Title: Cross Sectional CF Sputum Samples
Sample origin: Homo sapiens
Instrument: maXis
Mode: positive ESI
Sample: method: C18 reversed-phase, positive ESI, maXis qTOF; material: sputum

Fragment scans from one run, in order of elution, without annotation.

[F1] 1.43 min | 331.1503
1) [149.033, 999]
2) [105.000, 357]
3) [150.037, 337]
4) [215.116, 289]
5) [329.182, 182]
6) [201.067, 180]
7) [108.055, 177]
8) [115.057, 160]
9) [158.075, 156]
10) [241.075, 153]

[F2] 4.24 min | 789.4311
1) [229.135, 999]
2) [486.226, 293]
3) [373.139, 218]
4) [487.228, 176]
5) [342.233, 142]
6) [458.233, 123]
7) [522.286, 123]
8) [129.066, 120]
9) [221.096, 118]
10) [120.051, 117]

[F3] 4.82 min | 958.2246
1) [215.119, 999]
2) [385.230, 155]
3) [818.819, 108]
4) [123.910, 107]
5) [173.105, 103]
6) [454.184, 94]
7) [616.262, 94]
8) [568.365, 90]
9) [217.129, 89]
10) [528.190, 86]

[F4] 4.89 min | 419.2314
1) [419.230, 999]
2) [207.022, 268]
3) [245.071, 250]
4) [189.010, 240]
5) [164.096, 171]
6) [268.115, 166]
7) [185.074, 160]
8) [234.953, 146]
9) [161.069, 143]
10) [109.023, 141]

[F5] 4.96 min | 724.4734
1) [437.185, 999]
2) [438.189, 184]
3) [337.265, 126]
4) [184.050, 110]
5) [337.103, 104]
6) [542.471, 102]
7) [194.186, 100]
8) [251.142, 84]
9) [242.141, 77]
10) [314.169, 76]

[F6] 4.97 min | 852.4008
1) [437.186, 999]
2) [438.191, 295]
3) [184.053, 180]
4) [120.048, 159]
5) [242.124, 156]
6) [453.172, 115]
7) [494.365, 112]
8) [284.173, 111]
9) [394.166, 111]
10) [590.302, 107]

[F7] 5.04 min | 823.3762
1) [437.185, 999]
2) [438.190, 230]
3) [146.953, 178]
4) [439.190, 122]
5) [409.163, 102]
6) [184.052, 88]
7) [111.052, 64]
8) [194.080, 61]
9) [438.248, 59]
10) [360.352, 56]

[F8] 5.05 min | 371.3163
1) [268.248, 999]
2) [269.251, 420]
3) [181.050, 117]
4) [269.070, 89]
5) [105.033, 87]
6) [316.124, 85]
7) [96.053, 84]
8) [117.001, 84]
9) [213.979, 84]
10) [162.108, 81]

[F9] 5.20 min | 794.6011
1) [184.051, 999]
2) [437.182, 263]
3) [794.591, 162]
4) [86.059, 108]
5) [184.082, 95]
6) [794.606, 89]
7) [438.189, 75]
8) [185.055, 68]
9) [266.259, 65]
10) [97.071, 60]

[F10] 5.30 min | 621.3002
1) [361.265, 999]
2) [437.181, 673]
3) [154.988, 461]
4) [98.949, 427]
5) [335.057, 408]
6) [269.209, 376]
7) [203.157, 315]
8) [362.267, 278]
9) [500.047, 215]
10) [163.139, 212]

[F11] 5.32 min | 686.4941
1) [272.279, 999]
2) [437.185, 722]
3) [273.284, 238]
4) [438.187, 209]
5) [229.099, 133]
6) [272.326, 129]
7) [141.861, 115]
8) [151.197, 115]
9) [395.152, 112]
10) [104.080, 99]

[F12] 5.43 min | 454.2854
1) [313.261, 999]
2) [314.263, 530]
3) [282.266, 174]
4) [112.018, 136]
5) [179.156, 134]
6) [313.306, 131]
7) [258.239, 125]
8) [109.068, 119]
9) [272.272, 119]
10) [120.050, 114]

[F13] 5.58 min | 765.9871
1) [518.318, 999]
2) [184.050, 935]
3) [519.320, 247]
4) [104.073, 232]
5) [459.241, 134]
6) [520.324, 120]
7) [762.592, 89]
8) [496.325, 85]
9) [518.380, 83]
10) [763.606, 76]

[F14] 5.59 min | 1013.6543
1) [518.315, 999]
2) [496.335, 777]
3) [522.347, 440]
4) [519.323, 329]
5) [104.075, 271]
6) [184.051, 253]
7) [1013.654, 220]
8) [544.336, 102]
9) [497.339, 98]
10) [520.324, 90]

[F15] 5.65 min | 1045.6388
1) [522.348, 999]
2) [524.296, 802]
3) [184.049, 764]
4) [523.349, 734]
5) [339.277, 628]
6) [518.317, 575]
7) [544.336, 472]
8) [568.258, 469]
9) [507.292, 336]
10) [506.276, 305]

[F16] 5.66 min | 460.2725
1) [417.226, 999]
2) [176.968, 444]
3) [418.235, 150]
4) [194.978, 126]
5) [337.261, 101]
6) [58.060, 80]
7) [151.109, 78]
8) [151.087, 75]
9) [419.243, 71]
10) [177.976, 70]

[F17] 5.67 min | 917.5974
1) [480.299, 999]
2) [482.348, 803]
3) [544.333, 490]
4) [462.290, 425]
5) [339.273, 423]
6) [438.293, 412]
7) [481.306, 394]
8) [545.336, 285]
9) [482.257, 282]
10) [485.255, 269]

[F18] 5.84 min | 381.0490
1) [158.951, 999]
2) [160.949, 713]
3) [129.040, 340]
4) [240.054, 120]
5) [159.959, 112]
6) [162.001, 91]
7) [162.070, 87]
8) [293.133, 84]
9) [61.901, 77]
10) [122.967, 74]

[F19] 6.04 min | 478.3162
1) [478.313, 999]
2) [341.295, 496]
3) [310.297, 228]
4) [126.983, 142]
5) [239.023, 125]
6) [355.077, 88]
7) [98.952, 83]
8) [107.018, 81]
9) [140.040, 79]
10) [434.249, 77]

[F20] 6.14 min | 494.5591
1) [494.558, 999]
2) [184.052, 113]
3) [339.272, 85]
4) [271.301, 63]
5) [314.920, 62]
6) [294.312, 58]
7) [121.065, 51]
8) [321.808, 47]
9) [102.053, 47]
10) [291.172, 46]

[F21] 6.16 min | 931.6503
1) [466.322, 999]
2) [467.325, 330]
3) [294.300, 113]
4) [312.316, 103]
5) [184.055, 94]
6) [154.987, 73]
7) [468.331, 69]
8) [392.278, 67]
9) [259.149, 60]
10) [639.405, 59]

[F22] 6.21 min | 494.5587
1) [494.560, 999]
2) [320.319, 493]
3) [321.323, 240]
4) [338.329, 195]
5) [154.982, 127]
6) [270.301, 106]
7) [475.339, 101]
8) [81.030, 79]
9) [418.302, 73]
10) [322.322, 68]

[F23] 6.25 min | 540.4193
1) [270.263, 999]
2) [264.252, 577]
3) [297.159, 291]
4) [540.425, 252]
5) [265.257, 248]
6) [522.412, 245]
7) [270.297, 233]
8) [169.058, 217]
9) [280.335, 157]
10) [365.199, 153]

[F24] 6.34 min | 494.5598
1) [494.560, 999]
2) [242.266, 43]
3) [320.318, 39]
4) [321.322, 32]
5) [86.074, 25]
6) [140.037, 24]
7) [270.299, 23]
8) [298.300, 23]
9) [135.051, 22]
10) [85.064, 22]

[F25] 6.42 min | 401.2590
1) [399.300, 999]
2) [312.283, 119]
3) [121.981, 108]
4) [251.171, 108]
5) [311.282, 107]
6) [270.108, 98]
7) [264.091, 90]
8) [399.203, 90]
9) [124.966, 86]
10) [311.238, 84]

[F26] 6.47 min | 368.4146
1) [368.415, 999]
2) [324.312, 136]
3) [142.127, 64]
4) [351.043, 62]
5) [249.146, 59]
6) [119.054, 58]
7) [184.799, 48]
8) [300.112, 47]
9) [324.339, 47]
10) [312.284, 43]

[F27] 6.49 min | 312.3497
1) [312.349, 999]
2) [272.268, 104]
3) [179.118, 88]
4) [128.075, 87]
5) [121.074, 85]
6) [172.178, 85]
7) [96.879, 84]
8) [104.997, 82]
9) [145.070, 82]
10) [197.085, 80]

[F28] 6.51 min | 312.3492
1) [312.349, 999]
2) [229.246, 140]
3) [161.074, 119]
4) [230.123, 115]
5) [212.087, 111]
6) [196.066, 108]
7) [212.113, 108]
8) [213.098, 104]
9) [104.997, 102]
10) [59.907, 100]

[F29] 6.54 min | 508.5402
1) [508.540, 999]
2) [256.250, 176]
3) [257.247, 102]
4) [251.117, 80]
5) [151.131, 76]
6) [492.530, 76]
7) [284.276, 75]
8) [506.053, 72]
9) [369.382, 71]
10) [242.277, 68]

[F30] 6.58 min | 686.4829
1) [184.051, 999]
2) [269.086, 565]
3) [251.075, 390]
4) [325.152, 184]
5) [233.063, 135]
6) [308.135, 116]
7) [185.054, 98]
8) [381.218, 88]
9) [205.068, 77]
10) [364.208, 71]

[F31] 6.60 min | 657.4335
1) [323.172, 999]
2) [267.107, 741]
3) [324.174, 278]
4) [639.321, 275]
5) [433.176, 254]
6) [471.227, 225]
7) [415.169, 202]
8) [527.292, 163]
9) [331.119, 160]
10) [268.111, 145]

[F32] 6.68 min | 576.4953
1) [298.297, 999]
2) [576.494, 938]
3) [219.155, 491]
4) [299.299, 249]
5) [184.050, 129]
6) [220.159, 101]
7) [300.297, 89]
8) [92.887, 61]
9) [317.342, 61]
10) [250.173, 59]

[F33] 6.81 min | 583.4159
1) [225.057, 999]
2) [207.046, 406]
3) [226.058, 377]
4) [179.046, 347]
5) [211.035, 218]
6) [189.032, 207]
7) [581.426, 196]
8) [151.047, 188]
9) [161.033, 175]
10) [227.056, 170]

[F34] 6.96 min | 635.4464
1) [635.443, 999]
2) [633.435, 355]
3) [523.316, 195]
4) [521.306, 114]
5) [313.254, 76]
6) [495.430, 65]
7) [81.032, 57]
8) [577.354, 57]
9) [633.490, 57]
10) [373.240, 56]

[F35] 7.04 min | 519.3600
1) [519.360, 999]
2) [407.232, 313]
3) [408.234, 107]
4) [295.105, 55]
5) [270.298, 50]
6) [182.032, 39]
7) [271.308, 33]
8) [393.696, 26]
9) [208.257, 25]
10) [219.152, 25]

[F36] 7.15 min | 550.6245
1) [550.625, 999]
2) [534.551, 146]
3) [298.327, 121]
4) [270.264, 86]
5) [309.265, 85]
6) [311.282, 85]
7) [133.058, 76]
8) [308.305, 75]
9) [263.190, 66]
10) [435.050, 66]

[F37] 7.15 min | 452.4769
1) [452.475, 999]
2) [200.182, 189]
3) [408.450, 98]
4) [228.212, 97]
5) [198.201, 93]
6) [110.929, 88]
7) [257.260, 88]
8) [198.134, 87]
9) [229.219, 87]
10) [195.079, 84]

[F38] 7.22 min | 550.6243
1) [550.623, 999]
2) [283.265, 109]
3) [508.542, 101]
4) [548.620, 100]
5) [91.902, 80]
6) [270.267, 80]
7) [309.263, 77]
8) [113.026, 72]
9) [111.019, 71]
10) [242.264, 67]

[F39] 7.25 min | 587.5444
1) [587.547, 999]
2) [585.469, 609]
3) [199.853, 184]
4) [125.102, 171]
5) [177.096, 140]
6) [424.044, 140]
7) [105.036, 134]
8) [252.142, 134]
9) [376.180, 134]
10) [474.302, 134]

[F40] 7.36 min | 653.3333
1) [650.464, 999]
2) [447.166, 500]
3) [651.461, 363]
4) [653.328, 322]
5) [651.518, 305]
6) [391.101, 270]
7) [649.451, 270]
8) [182.165, 244]
9) [537.328, 241]
10) [249.218, 232]

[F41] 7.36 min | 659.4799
1) [607.389, 999]
2) [551.321, 535]
3) [133.056, 243]
4) [177.086, 207]
5) [495.259, 177]
6) [188.082, 79]
7) [221.115, 73]
8) [199.108, 69]
9) [177.064, 67]
10) [551.394, 62]

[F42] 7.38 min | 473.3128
1) [361.183, 999]
2) [305.117, 521]
3) [249.050, 404]
4) [362.187, 277]
5) [306.120, 163]
6) [417.249, 144]
7) [250.056, 96]
8) [418.257, 82]
9) [363.180, 58]
10) [229.082, 39]

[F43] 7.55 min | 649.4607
1) [649.461, 999]
2) [647.442, 740]
3) [536.327, 388]
4) [213.057, 357]
5) [535.318, 271]
6) [264.254, 252]
7) [323.285, 215]
8) [647.562, 204]
9) [252.249, 200]
10) [628.539, 192]

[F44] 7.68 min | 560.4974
1) [560.498, 999]
2) [558.490, 114]
3) [107.019, 98]
4) [529.035, 93]
5) [224.077, 92]
6) [467.373, 92]
7) [221.128, 90]
8) [439.392, 89]
9) [476.303, 89]
10) [406.391, 86]

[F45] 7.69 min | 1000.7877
1) [663.452, 999]
2) [664.455, 668]
3) [607.387, 320]
4) [661.516, 153]
5) [730.521, 134]
6) [782.573, 134]
7) [552.329, 133]
8) [337.092, 124]
9) [608.396, 121]
10) [737.429, 121]

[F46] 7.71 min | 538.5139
1) [264.252, 999]
2) [282.263, 200]
3) [265.257, 132]
4) [252.251, 110]
5) [536.579, 65]
6) [264.305, 62]
7) [283.305, 59]
8) [253.258, 56]
9) [283.266, 54]
10) [521.488, 53]

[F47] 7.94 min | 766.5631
1) [184.051, 999]
2) [185.052, 108]
3) [577.510, 67]
4) [707.482, 67]
5) [138.028, 66]
6) [233.118, 65]
7) [763.616, 65]
8) [124.054, 64]
9) [174.111, 64]
10) [87.060, 60]

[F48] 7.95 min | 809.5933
1) [184.050, 999]
2) [355.170, 130]
3) [619.023, 118]
4) [184.086, 116]
5) [353.210, 111]
6) [515.862, 106]
7) [603.531, 101]
8) [264.252, 98]
9) [774.811, 98]
10) [809.591, 98]
